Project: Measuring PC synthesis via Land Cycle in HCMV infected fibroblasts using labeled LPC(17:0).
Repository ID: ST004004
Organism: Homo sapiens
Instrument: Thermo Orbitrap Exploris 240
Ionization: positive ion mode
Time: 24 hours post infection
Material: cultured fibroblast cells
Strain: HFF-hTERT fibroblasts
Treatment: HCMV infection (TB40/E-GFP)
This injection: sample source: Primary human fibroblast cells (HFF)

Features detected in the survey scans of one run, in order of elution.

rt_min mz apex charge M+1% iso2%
8.17 1226.773 1.7e5 - - -
8.17 719.540 1.3e5 - - -
8.17 852.589 1.2e5 - - -
8.17 528.411 1.2e5 - - -
8.18 812.544 8.0e5 1 43 -
8.18 668.667 1.4e5 - - -
8.18 521.367 1.0e5 - - -
8.18 866.527 8.8e4 - - -
8.19 658.541 1.5e5 - - -
8.20 581.561 9.0e5 1 39 -
8.20 1184.801 8.3e5 1 72 -
8.20 802.573 6.3e5 - - -
8.20 682.682 6.0e5 1 51 -
8.20 798.538 3.2e5 1 66 -
8.20 775.542 2.8e5 - - -
8.20 502.410 1.8e5 - - -
8.20 1008.731 1.7e5 - - -
8.20 987.754 1.3e5 - - -
8.21 707.491 8.6e5 1 53 -
8.21 607.391 5.8e5 1 38 -
8.21 701.410 4.7e5 1 39 -
8.21 762.559 2.8e5 1 67 -
8.21 572.525 2.8e5 1 39 -
8.21 1347.883 2.0e5 1 96 -
8.21 1427.022 1.9e5 1 101 -
8.21 736.506 1.5e5 - - -
8.21 469.220 7.5e4 - - -
8.22 660.592 5.5e5 1 55 -
8.22 694.496 2.4e5 - - -
8.22 537.488 2.1e5 1 55 -
8.22 1061.624 1.4e5 - - -
8.22 918.710 1.1e5 - - -
8.22 753.424 9.9e4 - - -
8.22 589.555 8.4e4 - - -
8.23 885.787 6.6e5 1 76 -
8.23 774.539 5.2e5 - - -
8.23 593.598 3.5e5 1 36 -
8.23 656.619 2.3e5 1 51 -
8.23 1469.095 2.2e5 - - -
8.23 577.480 1.9e5 1 48 -
8.23 694.719 1.1e5 - - -
8.23 808.618 9.6e4 - - -
8.24 766.655 7.8e5 1 58 -
8.24 535.397 2.1e5 - - -
8.24 604.603 2.1e5 - - -
8.24 874.634 1.4e5 - - -
8.24 850.657 1.2e5 - - -
8.24 639.497 1.1e5 - - -
8.25 610.540 7.3e5 1 51 -
8.25 615.496 5.2e5 1 37 -
8.25 803.577 3.7e5 - - -
8.25 664.623 1.5e5 - - -
8.25 587.549 1.1e5 - - -
8.25 274.274 1.0e5 - - -
8.25 613.182 9.9e4 - - -
8.26 852.647 6.9e5 - - -
8.26 694.634 6.4e5 1 43 -
8.26 652.671 3.9e5 1 58 -
8.26 771.637 3.4e5 - - -
8.26 575.503 3.0e5 - - -
8.26 792.565 2.8e5 - - -
8.26 634.541 2.6e5 1 59 -
8.26 871.622 1.7e5 - - -
8.26 714.588 1.7e5 - - -
8.26 824.553 1.6e5 - - -
8.26 718.635 1.6e5 - - -
8.26 680.619 1.4e5 - - -
8.26 704.579 1.3e5 - - -
8.26 800.556 1.2e5 - - -
8.26 718.536 1.2e5 - - -
8.26 749.590 1.2e5 - - -
8.26 914.662 1.1e5 - - -
8.27 842.562 2.9e5 1 50 -
8.27 877.640 2.8e5 1 41 -
8.27 854.690 1.2e5 - - -
8.27 899.721 1.1e5 - - -
8.27 684.557 9.9e4 - - -
8.27 489.415 7.9e4 - - -
8.28 624.236 5.3e5 1 62 30
8.28 296.331 2.5e5 - - -
8.28 869.755 1.6e5 - - -
8.28 494.411 9.7e4 - - -
8.28 835.240 7.9e4 - - -
8.29 802.684 5.8e5 1 34 -
8.29 630.619 3.4e5 1 51 -
8.29 848.640 2.9e5 1 64 -
8.29 876.671 2.8e5 1 58 -
8.29 897.786 2.8e5 1 89 -
8.29 648.629 2.4e5 - - -
8.29 786.634 2.4e5 - - -
8.29 576.506 1.5e5 - - -
8.29 765.643 1.4e5 - - -
8.29 955.810 1.3e5 - - -
8.29 857.659 1.1e5 - - -
8.29 546.359 6.6e4 - - -
8.30 778.573 4.6e5 1 59 -
8.30 203.081 4.1e5 - - -
8.30 825.620 3.9e5 - - -
8.30 823.161 3.5e5 2 86 -
8.30 853.650 3.1e5 1 36 -
